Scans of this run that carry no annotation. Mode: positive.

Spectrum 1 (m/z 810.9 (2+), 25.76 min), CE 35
666.1 : 171
680.1 : 559
681.1 : 104
722.7 : 144
727.7 : 41
736.6 : 1000
737.6 : 180
788.2 : 121
792.8 : 37
793.5 : 37
994.5 : 41
1065.6 : 89
1066.6 : 45
1164.6 : 165
1165.7 : 86
1166.7 : 37
1221.6 : 82
1222.6 : 53

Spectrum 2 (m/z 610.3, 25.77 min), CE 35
195.2 : 150
236.2 : 52
365.3 : 127
366.4 : 54
368.2 : 135
369.3 : 29
397.3 : 1000
398.4 : 234
399.3 : 38
436.2 : 134
448.3 : 951
449.3 : 240
450.3 : 39
577.4 : 208
578.4 : 67
591.1 : 49
592.4 : 90
593.5 : 60

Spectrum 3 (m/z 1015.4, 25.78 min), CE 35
577.4 : 142
595.2 : 109
613.5 : 188
631.4 : 211
741.1 : 248
759.2 : 358
760.0 : 88
769.4 : 143
777.0 : 146
785.4 : 82
786.6 : 140
787.3 : 698
804.5 : 121
805.2 : 670
823.0 : 103
979.2 : 1000
980.2 : 140
997.2 : 225

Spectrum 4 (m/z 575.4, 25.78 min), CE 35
411.2 : 84
412.3 : 23
435.2 : 25
437.3 : 50
443.6 : 24
454.3 : 29
455.3 : 53
507.7 : 22
508.5 : 26
524.5 : 28
525.4 : 83
526.4 : 87
541.2 : 23
543.3 : 1000
544.5 : 334
556.5 : 56
557.5 : 32
558.5 : 78

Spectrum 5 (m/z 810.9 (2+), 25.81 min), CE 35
665.9 : 184
666.6 : 193
680.1 : 1000
681.0 : 274
722.4 : 195
723.1 : 262
727.4 : 101
736.4 : 836
737.1 : 968
738.1 : 103
787.9 : 199
788.6 : 213
793.5 : 234
1065.5 : 200
1164.6 : 386
1165.7 : 199
1221.6 : 176
1222.7 : 132

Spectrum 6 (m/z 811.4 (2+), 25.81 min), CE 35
665.9 : 85
666.6 : 110
680.1 : 698
681.1 : 105
722.6 : 163
727.7 : 48
736.6 : 1000
737.5 : 255
788.1 : 180
789.1 : 61
793.2 : 118
794.2 : 52
994.5 : 50
1065.5 : 92
1164.6 : 203
1165.6 : 108
1221.6 : 92
1222.7 : 53

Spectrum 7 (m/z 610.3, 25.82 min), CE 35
195.1 : 146
236.3 : 77
365.2 : 130
366.3 : 48
368.2 : 100
395.4 : 33
396.6 : 92
397.3 : 864
398.3 : 190
436.2 : 130
448.3 : 1000
449.3 : 214
450.3 : 37
577.3 : 231
578.4 : 115
591.3 : 37
592.5 : 81
593.5 : 65

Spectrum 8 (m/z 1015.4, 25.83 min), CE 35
577.2 : 125
595.4 : 168
613.3 : 222
631.2 : 177
741.2 : 301
759.1 : 621
760.0 : 79
769.3 : 156
777.0 : 76
787.2 : 1000
788.3 : 152
804.4 : 143
805.2 : 734
806.3 : 86
962.1 : 72
979.2 : 904
980.3 : 152
997.3 : 280

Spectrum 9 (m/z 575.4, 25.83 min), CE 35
271.3 : 49
409.4 : 67
411.4 : 104
412.6 : 53
413.4 : 195
414.4 : 46
437.4 : 65
507.5 : 61
508.5 : 53
525.5 : 84
526.5 : 141
541.2 : 103
543.3 : 1000
544.4 : 330
556.5 : 59
557.5 : 47
558.5 : 99
559.4 : 43

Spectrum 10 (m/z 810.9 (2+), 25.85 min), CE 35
666.1 : 174
679.9 : 321
680.6 : 298
722.3 : 39
722.9 : 90
728.0 : 55
736.6 : 1000
737.6 : 195
788.3 : 175
792.8 : 50
793.8 : 60
1065.6 : 77
1066.5 : 58
1164.6 : 183
1165.6 : 141
1166.6 : 52
1221.6 : 82
1222.6 : 65

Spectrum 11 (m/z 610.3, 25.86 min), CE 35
174.2 : 31
195.1 : 163
236.2 : 79
365.2 : 118
366.3 : 64
368.4 : 97
397.3 : 974
398.3 : 286
434.3 : 29
436.2 : 147
448.3 : 1000
449.3 : 261
450.4 : 36
577.3 : 245
578.4 : 93
591.5 : 35
592.4 : 58
593.3 : 54

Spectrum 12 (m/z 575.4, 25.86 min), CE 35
271.3 : 61
409.3 : 108
413.4 : 479
414.4 : 152
437.4 : 205
438.5 : 95
469.5 : 58
507.4 : 55
508.3 : 67
525.4 : 310
526.4 : 137
542.4 : 111
543.4 : 1000
544.5 : 323
556.7 : 104
557.4 : 177
558.4 : 333
559.3 : 70

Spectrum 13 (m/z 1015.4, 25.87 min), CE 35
585.3 : 121
595.4 : 115
613.2 : 163
741.4 : 118
758.9 : 317
759.7 : 94
786.3 : 119
787.2 : 1000
788.2 : 117
804.4 : 99
805.2 : 729
806.3 : 114
823.3 : 99
979.1 : 727
980.3 : 151
995.7 : 97
997.0 : 174
997.7 : 82

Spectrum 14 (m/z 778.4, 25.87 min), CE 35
469.3 : 204
486.3 : 471
487.3 : 856
488.3 : 195
674.4 : 118
689.8 : 109
690.5 : 558
691.5 : 156
707.6 : 112
742.6 : 101
743.6 : 130
744.7 : 143
745.6 : 114
752.6 : 208
760.5 : 569
761.5 : 1000
762.6 : 982
763.6 : 456

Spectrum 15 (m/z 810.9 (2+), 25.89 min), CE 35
666.2 : 336
680.1 : 963
681.1 : 174
722.7 : 209
723.7 : 58
727.8 : 97
736.4 : 1000
737.1 : 912
738.1 : 88
788.2 : 259
793.3 : 105
994.5 : 67
1065.5 : 134
1066.5 : 61
1164.6 : 323
1165.5 : 185
1221.6 : 165
1222.7 : 129

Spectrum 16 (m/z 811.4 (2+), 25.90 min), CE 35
665.9 : 102
666.6 : 120
679.8 : 328
680.6 : 353
722.4 : 102
723.2 : 94
736.7 : 1000
737.6 : 193
788.2 : 193
789.2 : 56
793.4 : 68
794.1 : 61
1065.5 : 73
1164.5 : 186
1165.6 : 105
1166.6 : 59
1221.6 : 76
1222.5 : 58

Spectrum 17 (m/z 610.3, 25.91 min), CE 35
174.0 : 35
195.2 : 146
236.2 : 87
365.3 : 108
366.3 : 44
368.3 : 118
397.2 : 1000
398.3 : 280
399.4 : 39
434.3 : 33
436.2 : 135
448.2 : 981
449.3 : 248
450.4 : 40
577.3 : 217
578.3 : 70
592.4 : 97
593.4 : 62

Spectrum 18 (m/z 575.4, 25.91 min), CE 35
409.1 : 79
411.4 : 87
413.4 : 351
414.4 : 145
419.2 : 60
437.2 : 242
455.3 : 62
469.3 : 58
508.4 : 53
525.3 : 267
526.4 : 130
541.5 : 116
543.3 : 1000
544.5 : 318
556.5 : 69
557.5 : 217
558.4 : 284
559.5 : 104

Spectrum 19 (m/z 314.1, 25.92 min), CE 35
145.1 : 84
177.1 : 1000
178.1 : 97

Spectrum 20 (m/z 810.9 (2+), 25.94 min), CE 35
666.1 : 278
679.8 : 578
680.5 : 494
681.2 : 165
722.6 : 274
727.7 : 100
736.4 : 1000
737.1 : 961
788.1 : 222
789.1 : 84
792.9 : 89
793.7 : 135
994.5 : 83
1065.5 : 168
1164.6 : 324
1165.6 : 151
1221.7 : 145
1222.6 : 83

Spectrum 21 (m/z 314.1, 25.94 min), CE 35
145.2 : 73
177.1 : 1000
178.1 : 91

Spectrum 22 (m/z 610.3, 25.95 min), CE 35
195.2 : 166
236.3 : 71
365.2 : 141
366.4 : 52
368.2 : 127
396.7 : 106
397.3 : 999
398.3 : 294
436.2 : 181
437.3 : 31
448.3 : 1000
449.2 : 257
450.4 : 36
577.4 : 231
578.3 : 90
591.3 : 35
592.4 : 88
593.5 : 48

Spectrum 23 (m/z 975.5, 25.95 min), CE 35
381.3 : 234
394.8 : 167
398.9 : 361
399.5 : 635
417.2 : 1000
473.5 : 215
579.0 : 358
613.4 : 263
631.2 : 449
649.2 : 353
667.0 : 259
730.6 : 232
793.4 : 270
811.2 : 294
829.0 : 527
893.2 : 379
894.2 : 294
956.3 : 177

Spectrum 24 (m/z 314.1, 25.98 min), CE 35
145.0 : 78
177.0 : 1000
178.1 : 93

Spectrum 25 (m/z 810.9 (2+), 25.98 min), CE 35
665.9 : 130
666.7 : 153
679.8 : 420
680.6 : 552
681.4 : 78
722.7 : 245
727.8 : 119
736.4 : 994
737.1 : 1000
738.1 : 95
788.1 : 312
793.1 : 123
794.1 : 139
1065.6 : 112
1164.6 : 310
1165.6 : 172
1221.6 : 120
1222.6 : 88

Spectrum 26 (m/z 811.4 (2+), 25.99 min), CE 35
666.2 : 265
680.1 : 934
681.1 : 160
722.7 : 247
723.6 : 72
736.4 : 897
737.1 : 1000
738.0 : 109
788.1 : 275
792.8 : 96
793.7 : 125
1065.5 : 154
1066.5 : 92
1164.6 : 355
1165.6 : 187
1166.6 : 77
1221.6 : 166
1222.6 : 79

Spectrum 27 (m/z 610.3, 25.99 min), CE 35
174.1 : 28
195.2 : 160
236.2 : 81
365.3 : 166
366.3 : 56
368.3 : 94
369.4 : 37
395.3 : 28
397.2 : 1000
398.3 : 239
434.2 : 30
436.3 : 123
448.3 : 967
449.3 : 233
577.3 : 282
578.4 : 80
592.3 : 83
593.3 : 40

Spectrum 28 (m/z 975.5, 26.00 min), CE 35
381.5 : 638
399.4 : 235
417.2 : 470
544.9 : 195
563.7 : 183
613.5 : 257
648.9 : 251
649.5 : 316
659.4 : 192
666.4 : 764
667.3 : 1000
678.2 : 300
733.1 : 226
747.4 : 303
765.3 : 249
811.2 : 434
879.2 : 307
884.3 : 325

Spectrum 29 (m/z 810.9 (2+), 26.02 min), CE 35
665.9 : 151
666.6 : 179
679.8 : 583
680.6 : 608
722.6 : 338
727.7 : 109
736.4 : 999
737.1 : 1000
738.1 : 103
788.2 : 302
792.7 : 71
793.6 : 99
1065.5 : 127
1164.6 : 306
1165.7 : 207
1166.7 : 87
1221.6 : 124
1222.7 : 107

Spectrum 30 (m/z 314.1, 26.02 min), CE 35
145.1 : 74
177.1 : 1000
178.1 : 84

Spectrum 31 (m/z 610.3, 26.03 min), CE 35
195.1 : 155
236.2 : 66
365.2 : 130
366.3 : 65
368.3 : 92
395.4 : 30
397.3 : 1000
398.3 : 253
399.4 : 36
434.2 : 31
436.3 : 146
448.3 : 956
449.4 : 213
450.4 : 38
577.4 : 222
578.4 : 79
592.4 : 60
593.4 : 35

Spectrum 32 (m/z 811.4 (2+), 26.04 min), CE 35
666.0 : 179
680.1 : 651
681.0 : 127
722.6 : 126
727.7 : 54
736.6 : 1000
737.6 : 211
788.2 : 163
789.2 : 46
792.6 : 44
793.7 : 73
1065.5 : 105
1066.6 : 48
1164.6 : 204
1165.6 : 114
1166.7 : 57
1221.5 : 67
1222.6 : 58

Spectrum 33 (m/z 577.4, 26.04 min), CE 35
509.2 : 25
527.5 : 35
528.4 : 44
543.4 : 31
545.4 : 1000
546.4 : 346
561.5 : 32

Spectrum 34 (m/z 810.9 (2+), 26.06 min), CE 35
665.9 : 166
666.6 : 199
679.9 : 590
680.6 : 587
722.6 : 297
723.6 : 71
727.7 : 83
736.4 : 1000
737.2 : 778
787.9 : 129
788.6 : 140
793.4 : 127
994.5 : 72
1065.6 : 142
1164.6 : 290
1165.6 : 190
1221.6 : 153
1222.6 : 94

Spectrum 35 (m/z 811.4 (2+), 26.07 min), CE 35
665.9 : 115
666.6 : 121
680.1 : 561
681.1 : 103
722.7 : 145
723.6 : 55
727.8 : 69
736.6 : 1000
737.6 : 222
788.1 : 214
789.0 : 51
793.7 : 115
1065.5 : 76
1164.6 : 223
1165.6 : 89
1166.5 : 51
1221.6 : 75
1222.7 : 50

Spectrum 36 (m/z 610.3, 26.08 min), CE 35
174.2 : 31
195.2 : 135
236.3 : 80
365.2 : 120
366.2 : 34
368.3 : 114
369.3 : 38
396.4 : 64
397.3 : 915
398.3 : 222
436.2 : 154
448.3 : 1000
449.3 : 249
577.3 : 216
578.4 : 87
591.5 : 27
592.4 : 57
593.3 : 35

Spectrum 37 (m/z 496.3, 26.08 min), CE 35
184.1 : 397
185.1 : 25
478.4 : 1000
479.4 : 227

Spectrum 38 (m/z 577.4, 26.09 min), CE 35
367.4 : 32
413.3 : 156
414.3 : 35
437.3 : 41
525.3 : 59
526.4 : 54
527.5 : 50
528.5 : 73
543.4 : 107
545.4 : 1000
546.5 : 330
549.2 : 56
557.7 : 44
558.6 : 66
559.7 : 47
560.7 : 39
561.5 : 95
562.5 : 39

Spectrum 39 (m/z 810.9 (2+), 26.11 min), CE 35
666.0 : 207
666.7 : 119
680.1 : 1000
681.0 : 214
722.7 : 269
727.7 : 97
736.4 : 817
737.1 : 898
738.1 : 114
788.2 : 343
793.3 : 123
994.6 : 94
1065.5 : 136
1066.7 : 87
1164.6 : 277
1165.6 : 193
1221.6 : 196
1222.6 : 104

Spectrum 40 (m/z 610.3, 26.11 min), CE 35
195.1 : 136
236.2 : 72
365.2 : 112
366.3 : 50
368.3 : 84
397.2 : 1000
398.3 : 203
399.4 : 31
436.2 : 125
437.3 : 42
448.3 : 913
449.4 : 204
450.4 : 39
577.3 : 207
578.3 : 77
591.3 : 32
592.3 : 53
593.4 : 38

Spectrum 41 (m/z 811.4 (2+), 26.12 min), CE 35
666.0 : 92
666.6 : 72
680.1 : 613
681.1 : 107
722.7 : 132
728.1 : 61
736.6 : 1000
737.5 : 251
788.1 : 123
789.0 : 49
793.0 : 57
794.1 : 61
994.5 : 49
1065.5 : 59
1164.6 : 213
1165.6 : 117
1221.7 : 59
1222.6 : 54

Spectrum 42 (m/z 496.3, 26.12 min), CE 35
184.2 : 398
185.1 : 20
478.4 : 1000
479.4 : 249

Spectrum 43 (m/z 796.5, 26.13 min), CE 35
471.3 : 125
472.3 : 72
473.3 : 104
512.4 : 129
513.4 : 39
526.4 : 70
543.4 : 73
544.6 : 83
746.5 : 150
747.6 : 128
762.5 : 185
763.8 : 170
764.6 : 1000
765.6 : 457
776.7 : 59
777.7 : 55
778.5 : 105
779.5 : 103

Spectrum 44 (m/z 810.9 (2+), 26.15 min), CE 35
666.1 : 203
667.0 : 51
679.9 : 363
680.6 : 335
722.4 : 103
723.2 : 115
727.7 : 69
736.6 : 1000
737.6 : 155
788.1 : 143
792.7 : 52
793.6 : 59
1065.6 : 91
1164.6 : 202
1165.6 : 113
1166.6 : 55
1221.6 : 64
1222.6 : 50

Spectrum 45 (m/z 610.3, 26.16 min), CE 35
174.2 : 35
195.1 : 137
236.3 : 88
365.5 : 104
366.3 : 46
368.2 : 128
396.3 : 44
397.3 : 1000
398.3 : 240
436.1 : 128
437.3 : 38
448.2 : 970
449.3 : 231
450.3 : 51
577.4 : 248
578.4 : 63
592.4 : 58
593.4 : 55

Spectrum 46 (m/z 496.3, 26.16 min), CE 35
184.1 : 423
185.1 : 33
478.4 : 1000
479.4 : 281

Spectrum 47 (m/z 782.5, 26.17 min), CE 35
454.4 : 75
455.3 : 100
471.4 : 409
472.5 : 392
473.4 : 166
564.6 : 150
582.5 : 574
583.5 : 246
692.7 : 91
694.6 : 98
736.7 : 128
746.6 : 269
747.7 : 185
762.5 : 432
763.5 : 484
764.5 : 1000
765.5 : 614
766.5 : 332

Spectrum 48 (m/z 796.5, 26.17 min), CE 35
471.4 : 88
472.3 : 57
473.3 : 179
474.2 : 53
512.3 : 205
513.4 : 72
543.5 : 114
544.5 : 116
746.6 : 121
747.6 : 123
748.6 : 51
762.4 : 270
763.9 : 209
764.5 : 1000
765.6 : 508
776.7 : 84
778.5 : 89
779.5 : 152

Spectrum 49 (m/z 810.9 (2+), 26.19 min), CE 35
666.1 : 177
667.0 : 46
679.9 : 363
680.5 : 306
722.7 : 173
727.7 : 54
736.6 : 1000
737.6 : 158
788.2 : 166
793.6 : 62
994.5 : 52
1065.5 : 73
1066.6 : 51
1164.5 : 163
1165.5 : 118
1166.6 : 41
1221.7 : 84
1222.6 : 45

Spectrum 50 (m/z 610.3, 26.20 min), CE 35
195.1 : 175
236.2 : 95
365.3 : 139
366.4 : 45
368.3 : 133
396.7 : 105
397.3 : 890
398.3 : 261
399.3 : 36
434.3 : 46
436.2 : 166
448.2 : 1000
449.3 : 275
450.3 : 35
577.4 : 259
578.4 : 73
592.5 : 60
593.5 : 54

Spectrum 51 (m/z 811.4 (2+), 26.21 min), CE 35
666.2 : 159
679.8 : 349
680.6 : 372
722.6 : 124
728.0 : 54
736.6 : 1000
737.5 : 147
738.1 : 66
788.1 : 145
793.2 : 111
794.2 : 45
994.5 : 61
1065.4 : 80
1066.6 : 47
1164.6 : 183
1165.7 : 103
1166.7 : 43
1221.6 : 70

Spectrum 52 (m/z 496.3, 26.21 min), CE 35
184.1 : 375
185.2 : 22
478.4 : 1000
479.5 : 242

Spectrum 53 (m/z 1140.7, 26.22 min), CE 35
1010.7 : 41
1053.7 : 42
1054.8 : 29
1081.6 : 1000
1082.7 : 498
1083.8 : 182
1084.6 : 45
1111.7 : 22
1121.7 : 323
1122.6 : 235
1123.6 : 65
1124.7 : 25

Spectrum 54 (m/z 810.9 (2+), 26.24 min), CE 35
666.2 : 180
680.2 : 662
681.1 : 113
722.5 : 122
723.3 : 64
727.7 : 83
736.7 : 1000
737.5 : 217
787.9 : 82
788.7 : 86
793.6 : 42
994.6 : 56
1065.6 : 112
1066.6 : 52
1164.6 : 216
1165.6 : 163
1221.6 : 82
1222.6 : 77

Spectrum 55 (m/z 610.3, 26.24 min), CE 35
195.2 : 149
236.2 : 88
365.3 : 134
366.3 : 55
368.2 : 132
395.5 : 38
397.2 : 1000
398.3 : 235
399.3 : 32
434.2 : 35
436.3 : 113
448.3 : 940
449.3 : 240
450.4 : 32
577.3 : 264
578.4 : 76
592.4 : 47
593.4 : 36

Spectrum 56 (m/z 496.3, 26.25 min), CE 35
184.1 : 437
185.1 : 21
478.4 : 1000
479.5 : 263

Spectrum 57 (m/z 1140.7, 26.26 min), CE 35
1010.6 : 86
1054.5 : 21
1081.7 : 1000
1082.6 : 532
1083.6 : 237
1084.7 : 40
1111.6 : 41
1121.6 : 332
1122.6 : 238
1123.7 : 93
1124.6 : 23

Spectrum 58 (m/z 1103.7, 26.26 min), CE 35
485.4 : 175
486.3 : 95
536.4 : 55
607.2 : 78
647.4 : 198
648.5 : 65
665.3 : 1000
666.3 : 381
667.4 : 74
891.5 : 77
892.4 : 90
893.3 : 54
1043.5 : 291
1044.5 : 199
1045.4 : 77
1083.6 : 203
1084.7 : 115
1085.6 : 57

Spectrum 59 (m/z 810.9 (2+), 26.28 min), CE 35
666.1 : 162
679.9 : 321
680.6 : 304
681.6 : 42
722.6 : 150
727.7 : 69
736.6 : 1000
737.6 : 169
788.1 : 161
789.2 : 44
793.8 : 87
1065.5 : 76
1066.6 : 57
1164.6 : 208
1165.5 : 99
1166.7 : 50
1221.6 : 94
1222.7 : 67

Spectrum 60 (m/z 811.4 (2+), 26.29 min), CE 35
666.1 : 146
667.0 : 47
679.8 : 355
680.6 : 282
722.7 : 162
727.6 : 50
736.6 : 1000
737.6 : 213
788.2 : 200
789.1 : 56
793.1 : 79
994.5 : 48
1065.5 : 73
1164.6 : 163
1165.6 : 110
1166.7 : 44
1221.7 : 72
1222.6 : 60

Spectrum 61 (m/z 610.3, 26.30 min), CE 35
195.2 : 175
236.3 : 83
365.3 : 111
366.3 : 41
368.3 : 117
395.4 : 39
397.2 : 987
398.3 : 258
434.3 : 39
436.3 : 139
448.3 : 1000
449.3 : 249
450.4 : 42
577.4 : 265
578.3 : 87
591.4 : 36
592.4 : 46
593.4 : 36

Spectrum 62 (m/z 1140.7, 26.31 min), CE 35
1010.6 : 67
1011.6 : 26
1053.7 : 34
1081.7 : 1000
1082.7 : 514
1083.7 : 229
1084.7 : 46
1111.7 : 40
1121.6 : 345
1122.7 : 212
1123.8 : 78
1124.8 : 38

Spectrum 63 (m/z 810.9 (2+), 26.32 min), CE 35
666.1 : 181
680.1 : 590
681.0 : 140
722.7 : 154
727.6 : 46
736.6 : 1000
737.6 : 151
787.9 : 79
788.6 : 123
793.1 : 104
794.2 : 47
994.6 : 50
1065.5 : 71
1164.5 : 190
1165.6 : 134
1166.7 : 45
1221.6 : 90
1222.6 : 45

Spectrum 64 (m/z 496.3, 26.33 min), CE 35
184.1 : 411
478.4 : 1000
479.4 : 237

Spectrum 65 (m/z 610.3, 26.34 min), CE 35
174.2 : 34
195.1 : 158
236.3 : 90
365.3 : 125
366.3 : 50
368.2 : 150
395.2 : 30
397.2 : 973
398.4 : 254
399.3 : 48
436.3 : 142
448.3 : 1000
449.3 : 260
450.2 : 39
577.3 : 246
578.4 : 102
592.4 : 47
593.4 : 42

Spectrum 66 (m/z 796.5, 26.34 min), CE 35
471.3 : 53
473.4 : 83
512.4 : 113
513.4 : 33
526.4 : 51
543.4 : 141
544.4 : 53
746.3 : 48
746.9 : 67
747.7 : 58
762.4 : 199
763.9 : 350
764.6 : 1000
765.5 : 545
776.5 : 42
777.5 : 76
778.5 : 96
779.5 : 60

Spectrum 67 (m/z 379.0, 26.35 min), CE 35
310.0 : 1000
311.0 : 133
312.0 : 278

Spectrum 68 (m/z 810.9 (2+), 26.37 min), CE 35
666.1 : 167
667.0 : 93
679.9 : 446
680.6 : 210
681.6 : 50
722.4 : 96
723.2 : 112
728.0 : 67
736.6 : 1000
737.6 : 151
788.1 : 133
793.8 : 59
1065.5 : 84
1066.5 : 59
1164.6 : 193
1165.6 : 129
1166.6 : 61
1221.7 : 92

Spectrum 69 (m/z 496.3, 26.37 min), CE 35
184.1 : 366
478.4 : 1000
479.4 : 229

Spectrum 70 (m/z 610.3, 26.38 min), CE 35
195.3 : 159
224.2 : 38
236.1 : 69
365.3 : 152
366.4 : 45
368.3 : 86
396.2 : 56
397.3 : 892
398.3 : 269
434.2 : 38
436.2 : 122
448.3 : 1000
449.4 : 252
450.3 : 46
577.3 : 231
578.3 : 101
592.3 : 38
593.3 : 61

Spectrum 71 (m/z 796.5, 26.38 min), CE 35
471.2 : 50
472.4 : 39
473.4 : 47
512.4 : 86
513.5 : 47
543.3 : 106
544.5 : 72
744.7 : 23
746.5 : 68
747.5 : 40
748.6 : 28
762.5 : 244
764.4 : 1000
765.5 : 431
776.4 : 44
777.4 : 73
778.4 : 66
779.5 : 66

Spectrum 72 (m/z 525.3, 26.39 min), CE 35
184.1 : 503
185.2 : 126
259.2 : 154
277.3 : 789
301.3 : 104
313.2 : 137
319.3 : 557
345.4 : 99
349.3 : 129
361.4 : 135
367.3 : 295
385.2 : 180
471.3 : 153
489.3 : 604
505.4 : 144
506.5 : 864
507.3 : 1000
508.4 : 218

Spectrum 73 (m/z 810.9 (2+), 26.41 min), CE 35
666.2 : 159
680.1 : 598
681.0 : 134
722.6 : 137
728.2 : 46
736.6 : 1000
737.5 : 188
788.1 : 148
789.0 : 39
793.2 : 77
994.5 : 43
1065.5 : 101
1066.6 : 60
1164.6 : 185
1165.6 : 106
1166.6 : 53
1221.6 : 89
1222.6 : 69

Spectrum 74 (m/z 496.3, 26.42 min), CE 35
184.1 : 448
478.4 : 1000
479.4 : 210

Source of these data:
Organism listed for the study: Solanum melongena
Acquired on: LTQ-FT (Thermo Fisher Scientific)
Sample: cultivar: Senryounigou; organism: Solanum melongena; tissue: peel of fruit
Dataset: Comparison of metabolites among eggplant fruit tissues
